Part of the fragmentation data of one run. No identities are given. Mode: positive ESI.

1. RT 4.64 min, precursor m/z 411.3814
mass=67.0562, i=6
mass=109.1018, i=57
mass=127.1131, i=12
mass=149.0217, i=7
mass=217.0181, i=100
mass=267.2697, i=4
mass=321.3214, i=5
mass=338.3442, i=18
mass=393.3738, i=11
mass=411.3813, i=60

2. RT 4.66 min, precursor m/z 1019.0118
mass=343.3514, i=5
mass=344.3488, i=100
mass=451.3543, i=2
mass=681.6843, i=80
mass=681.7403, i=2
mass=965.6641, i=2
mass=1019.0089, i=24

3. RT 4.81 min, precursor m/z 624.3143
mass=223.0503, i=2
mass=224.0554, i=3
mass=280.1178, i=3
mass=454.1248, i=2
mass=456.1261, i=4
mass=511.1873, i=12
mass=512.1884, i=17
mass=567.2454, i=3
mass=568.2537, i=15
mass=624.3171, i=100

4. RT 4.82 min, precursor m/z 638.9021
mass=223.0511, i=13
mass=279.1136, i=13
mass=335.1762, i=14
mass=453.1208, i=21
mass=509.1826, i=64
mass=510.1864, i=22
mass=565.2454, i=43
mass=566.2485, i=19
mass=621.3057, i=100
mass=622.3115, i=81

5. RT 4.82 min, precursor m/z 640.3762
mass=336.1785, i=4
mass=337.1831, i=3
mass=454.1246, i=4
mass=455.1261, i=6
mass=510.1862, i=15
mass=511.1892, i=27
mass=566.2493, i=7
mass=567.2518, i=26
mass=622.3113, i=6
mass=623.3124, i=100

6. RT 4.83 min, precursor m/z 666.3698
mass=223.0518, i=2
mass=271.2010, i=1
mass=279.1145, i=2
mass=335.1750, i=2
mass=433.1510, i=3
mass=453.1193, i=3
mass=509.1841, i=11
mass=565.2446, i=8
mass=621.3076, i=95
mass=666.3657, i=100

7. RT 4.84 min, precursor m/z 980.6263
mass=509.1870, i=1
mass=565.2459, i=1
mass=621.2797, i=1
mass=621.3142, i=10
mass=638.3233, i=2
mass=641.2166, i=2
mass=643.2930, i=100
mass=950.4294, i=7
mass=950.9290, i=7
mass=980.6385, i=12

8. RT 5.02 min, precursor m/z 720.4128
mass=100.1125, i=8
mass=184.0730, i=12
mass=185.0763, i=1
mass=465.3411, i=5
mass=466.3430, i=4
mass=466.3616, i=1
mass=621.2764, i=2
mass=621.3033, i=7
mass=702.5505, i=2
mass=720.4120, i=100

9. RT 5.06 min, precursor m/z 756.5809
mass=163.1458, i=5
mass=184.0719, i=10
mass=201.1577, i=8
mass=203.1895, i=7
mass=231.2057, i=6
mass=463.4179, i=5
mass=545.5068, i=100
mass=545.5335, i=10
mass=597.4844, i=8
mass=756.5914, i=16

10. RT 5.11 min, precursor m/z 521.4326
mass=59.0630, i=29
mass=116.9687, i=1
mass=184.0734, i=2
mass=195.0363, i=7
mass=417.1619, i=1
mass=503.3982, i=4
mass=503.4191, i=1
mass=521.4305, i=100

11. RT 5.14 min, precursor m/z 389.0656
mass=116.9675, i=27
mass=134.9785, i=4
mass=152.9882, i=2
mass=195.0355, i=100
mass=329.0028, i=2
mass=371.0540, i=21
mass=389.0635, i=7

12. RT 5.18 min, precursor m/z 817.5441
mass=163.1113, i=6
mass=219.1747, i=14
mass=470.2293, i=7
mass=526.2912, i=6
mass=576.2697, i=11
mass=632.3307, i=20
mass=688.3907, i=39
mass=744.4548, i=12
mass=800.5116, i=8
mass=817.5491, i=100

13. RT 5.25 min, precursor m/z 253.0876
mass=59.0630, i=42
mass=88.9372, i=2
mass=114.9522, i=2
mass=116.9682, i=64
mass=134.9796, i=5
mass=152.9888, i=2
mass=195.0359, i=100
mass=253.0889, i=12

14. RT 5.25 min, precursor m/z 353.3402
mass=59.0625, i=11
mass=69.0723, i=20
mass=146.8739, i=21
mass=148.8897, i=45
mass=195.0304, i=8
mass=232.9825, i=100
mass=250.9925, i=38
mass=293.0019, i=98
mass=311.0193, i=29
mass=353.3362, i=95

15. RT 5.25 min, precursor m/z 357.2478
mass=59.0608, i=3
mass=162.9459, i=27
mass=184.0692, i=3
mass=236.2388, i=6
mass=256.2643, i=3
mass=264.2730, i=9
mass=338.9554, i=5
mass=340.3365, i=5
mass=348.2441, i=45
mass=357.2495, i=100

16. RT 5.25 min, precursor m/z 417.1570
mass=162.9466, i=10
mass=223.0506, i=7
mass=229.0000, i=13
mass=236.2340, i=11
mass=236.2450, i=5
mass=335.1797, i=9
mass=348.2409, i=31
mass=357.2487, i=63
mass=387.2655, i=8
mass=417.1561, i=100

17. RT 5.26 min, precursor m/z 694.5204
mass=280.2548, i=1
mass=448.7868, i=8
mass=474.4596, i=8
mass=492.4813, i=8
mass=492.5081, i=2
mass=579.5294, i=44
mass=654.4380, i=2
mass=664.9808, i=11
mass=675.5483, i=3
mass=694.5150, i=100

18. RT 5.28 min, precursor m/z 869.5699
mass=184.0731, i=17
mass=575.5117, i=4
mass=675.5425, i=100
mass=697.5225, i=3
mass=698.5184, i=1
mass=869.5807, i=17

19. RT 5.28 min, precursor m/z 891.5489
mass=514.4517, i=4
mass=638.4522, i=16
mass=697.5228, i=100
mass=891.5620, i=26

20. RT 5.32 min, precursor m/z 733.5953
mass=124.9998, i=1
mass=184.0734, i=48
mass=465.3485, i=3
mass=657.5410, i=2
mass=673.3763, i=3
mass=675.5410, i=100
mass=715.5646, i=1
mass=715.5864, i=2

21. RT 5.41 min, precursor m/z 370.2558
mass=118.9207, i=5
mass=136.9336, i=4
mass=162.9457, i=20
mass=180.9608, i=4
mass=222.0151, i=8
mass=240.0261, i=5
mass=262.2514, i=21
mass=353.3439, i=5
mass=361.2502, i=32
mass=370.2572, i=100

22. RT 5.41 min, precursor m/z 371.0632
mass=59.0633, i=15
mass=116.9682, i=41
mass=162.9451, i=27
mass=195.0353, i=100
mass=262.2509, i=11
mass=268.9506, i=11
mass=310.9910, i=22
mass=329.0083, i=26
mass=353.0444, i=20
mass=361.7525, i=39

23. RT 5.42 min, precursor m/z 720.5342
mass=184.0723, i=9
mass=185.0775, i=3
mass=500.4810, i=6
mass=518.4859, i=7
mass=621.3419, i=23
mass=680.4227, i=5
mass=690.9913, i=8
mass=701.5635, i=4
mass=711.5236, i=1
mass=720.5330, i=100

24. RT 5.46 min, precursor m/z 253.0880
mass=59.0625, i=49
mass=88.9376, i=2
mass=114.9530, i=2
mass=116.9681, i=60
mass=134.9787, i=7
mass=152.9881, i=3
mass=177.0214, i=1
mass=195.0359, i=100
mass=253.0897, i=12

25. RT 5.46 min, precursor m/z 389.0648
mass=116.9673, i=24
mass=134.9781, i=4
mass=152.9896, i=1
mass=195.0356, i=100
mass=329.0019, i=1
mass=371.0529, i=22
mass=389.0627, i=8

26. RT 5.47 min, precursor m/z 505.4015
mass=59.0628, i=100
mass=361.2415, i=17
mass=447.4104, i=6

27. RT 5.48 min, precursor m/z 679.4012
mass=59.0626, i=15
mass=86.0967, i=2
mass=125.0006, i=3
mass=184.0726, i=100
mass=185.0769, i=17
mass=340.3601, i=5
mass=621.3312, i=2
mass=621.3539, i=8
mass=677.2289, i=2

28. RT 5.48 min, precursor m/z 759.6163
mass=86.0973, i=1
mass=184.0721, i=84
mass=185.0754, i=6
mass=576.4563, i=2
mass=699.5425, i=10
mass=701.5583, i=100
mass=723.5317, i=2

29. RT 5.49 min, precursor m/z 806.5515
mass=184.0726, i=17
mass=354.1299, i=3
mass=541.4639, i=3
mass=606.4132, i=4
mass=621.4344, i=3
mass=650.4391, i=5
mass=661.4661, i=24
mass=724.5476, i=3
mass=724.5602, i=4
mass=806.5517, i=100

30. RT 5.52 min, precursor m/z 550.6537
mass=59.0632, i=100
mass=165.0932, i=5
mass=195.0359, i=27
mass=379.2716, i=17
mass=388.3544, i=18
mass=505.3879, i=10

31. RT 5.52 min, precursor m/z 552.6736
mass=59.0628, i=25
mass=85.1034, i=3
mass=264.2611, i=2
mass=297.1583, i=2
mass=371.0994, i=9
mass=396.3159, i=3
mass=429.0997, i=2
mass=470.3709, i=14
mass=477.4519, i=4
mass=552.6707, i=100

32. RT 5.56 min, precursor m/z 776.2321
mass=184.0725, i=12
mass=281.0508, i=15
mass=341.0181, i=14
mass=355.0706, i=38
mass=371.1011, i=39
mass=429.0880, i=18
mass=445.1199, i=19
mass=503.1083, i=14
mass=741.1951, i=11
mass=776.2274, i=100

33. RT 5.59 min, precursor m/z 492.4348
mass=165.0912, i=13
mass=251.0468, i=22
mass=307.1075, i=27
mass=363.1695, i=53
mass=411.0932, i=9
mass=419.2390, i=31
mass=429.3705, i=76
mass=447.3482, i=22
mass=475.2952, i=100
mass=492.4379, i=66

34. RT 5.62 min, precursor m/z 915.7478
mass=184.0678, i=3
mass=469.3640, i=100
mass=613.5067, i=2
mass=721.5875, i=6
mass=723.5531, i=3
mass=749.4846, i=4
mass=809.5211, i=2
mass=818.6176, i=2
mass=853.5284, i=3
mass=915.7438, i=19

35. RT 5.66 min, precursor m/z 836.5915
mass=184.0724, i=16
mass=602.5298, i=2
mass=651.5025, i=1
mass=651.5341, i=3
mass=712.5518, i=1
mass=776.5140, i=4
mass=778.5363, i=100
mass=802.5401, i=1
mass=836.5876, i=37

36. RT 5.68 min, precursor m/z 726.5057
mass=146.9842, i=1
mass=184.0776, i=3
mass=521.4634, i=4
mass=543.4330, i=14
mass=667.4382, i=13
mass=667.5072, i=4
mass=668.5363, i=1
mass=726.5030, i=100

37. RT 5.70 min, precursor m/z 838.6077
mass=184.0734, i=15
mass=577.5123, i=3
mass=578.5199, i=20
mass=753.4979, i=2
mass=753.5250, i=4
mass=780.5524, i=100
mass=838.5992, i=24

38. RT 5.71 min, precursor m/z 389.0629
mass=114.9508, i=1
mass=116.9682, i=28
mass=134.9785, i=4
mass=152.9893, i=2
mass=195.0356, i=100
mass=329.0053, i=2
mass=353.0493, i=1
mass=371.0566, i=21
mass=389.0683, i=6

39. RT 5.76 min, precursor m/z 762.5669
mass=184.0728, i=61
mass=313.2786, i=6
mass=547.4729, i=3
mass=569.4420, i=6
mass=569.4691, i=4
mass=577.5156, i=15
mass=621.4872, i=100
mass=621.5213, i=4
mass=704.5140, i=41
mass=704.5610, i=6

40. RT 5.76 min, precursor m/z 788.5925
mass=184.0737, i=15
mass=730.5360, i=100
mass=788.5870, i=23

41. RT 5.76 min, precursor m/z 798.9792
mass=124.9955, i=7
mass=184.0735, i=87
mass=217.0170, i=44
mass=411.0433, i=100
mass=605.0731, i=8

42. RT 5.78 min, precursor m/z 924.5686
mass=184.0733, i=10
mass=730.5338, i=100
mass=924.5604, i=24

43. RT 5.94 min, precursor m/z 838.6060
mass=184.0733, i=13
mass=780.5495, i=100
mass=838.6025, i=13

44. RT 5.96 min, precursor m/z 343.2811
mass=71.0914, i=9
mass=86.0987, i=12
mass=95.0867, i=5
mass=125.0014, i=16
mass=166.9320, i=10
mass=184.0719, i=85
mass=240.2342, i=28
mass=256.2607, i=4
mass=264.2727, i=100

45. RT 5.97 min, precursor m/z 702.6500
mass=184.0739, i=100
mass=185.0747, i=12
mass=503.3123, i=5
mass=684.5477, i=3

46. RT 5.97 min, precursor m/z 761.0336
mass=184.0737, i=36
mass=186.0787, i=6
mass=478.3313, i=5
mass=520.4910, i=3
mass=524.3083, i=7
mass=542.4902, i=7
mass=666.4819, i=5
mass=703.5745, i=83
mass=731.5049, i=5
mass=761.0377, i=100

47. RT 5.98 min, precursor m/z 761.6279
mass=184.0742, i=28
mass=685.5588, i=1
mass=703.5733, i=100
mass=761.6226, i=13

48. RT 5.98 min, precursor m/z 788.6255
mass=184.0736, i=25
mass=603.5314, i=9
mass=647.4990, i=8
mass=730.5300, i=15
mass=770.6128, i=1
mass=780.5519, i=6
mass=788.6224, i=100

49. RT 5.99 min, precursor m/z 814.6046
mass=184.0741, i=13
mass=629.5389, i=3
mass=756.5529, i=100
mass=814.6033, i=18

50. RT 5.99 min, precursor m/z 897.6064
mass=184.0741, i=20
mass=685.5653, i=1
mass=703.5736, i=100
mass=897.5963, i=19

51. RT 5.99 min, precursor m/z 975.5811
mass=184.0754, i=9
mass=185.0791, i=1
mass=780.5525, i=13
mass=781.5547, i=100
mass=975.5797, i=27

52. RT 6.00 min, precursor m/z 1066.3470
mass=184.0725, i=22
mass=542.5143, i=8
mass=666.4837, i=17
mass=703.5743, i=100
mass=704.5724, i=21
mass=704.5921, i=6
mass=725.5507, i=68
mass=726.5594, i=36
mass=781.5140, i=6
mass=1066.3442, i=35

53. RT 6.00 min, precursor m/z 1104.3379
mass=184.0749, i=20
mass=666.4797, i=8
mass=703.5654, i=86
mass=703.6166, i=7
mass=704.5775, i=7
mass=725.5650, i=100
mass=726.5450, i=18
mass=726.5761, i=9
mass=802.5302, i=18
mass=1104.3427, i=52

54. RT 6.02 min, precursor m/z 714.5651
mass=184.0726, i=27
mass=542.4911, i=15
mass=573.4866, i=100
mass=599.4984, i=1
mass=666.4816, i=24
mass=703.5717, i=61
mass=704.5736, i=1

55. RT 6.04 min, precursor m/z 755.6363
mass=184.0730, i=100
mass=185.0763, i=13
mass=565.5189, i=4
mass=566.5206, i=21
mass=704.5810, i=3
mass=705.5825, i=3
mass=725.5557, i=5
mass=726.5561, i=5
mass=738.5456, i=3
mass=753.1180, i=3

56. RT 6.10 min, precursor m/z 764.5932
mass=184.0729, i=20
mass=337.2725, i=2
mass=623.4991, i=24
mass=706.5363, i=100
mass=725.5520, i=1

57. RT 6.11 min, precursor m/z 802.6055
mass=146.9820, i=1
mass=184.0729, i=15
mass=219.1735, i=2
mass=597.4882, i=3
mass=619.4675, i=30
mass=743.4599, i=31
mass=744.5516, i=100
mass=782.5601, i=1

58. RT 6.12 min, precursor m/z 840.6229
mass=184.0737, i=13
mass=782.5660, i=100
mass=840.6182, i=16

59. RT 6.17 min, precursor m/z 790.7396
mass=184.0733, i=33
mass=369.3510, i=81
mass=404.3879, i=30
mass=607.4680, i=16
mass=649.5200, i=15
mass=731.4605, i=14
mass=732.5485, i=100
mass=781.5524, i=7
mass=782.5668, i=11
mass=783.5704, i=7

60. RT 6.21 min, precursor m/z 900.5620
mass=184.0744, i=14
mass=705.5984, i=2
mass=706.5371, i=100
mass=732.5497, i=4
mass=732.5728, i=2
mass=783.5817, i=2
mass=900.5645, i=40

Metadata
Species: Homo sapiens
Run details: material: fasted plasma; method: positive mode QTOF; clinical group: bipolar disorder (type I)
Study: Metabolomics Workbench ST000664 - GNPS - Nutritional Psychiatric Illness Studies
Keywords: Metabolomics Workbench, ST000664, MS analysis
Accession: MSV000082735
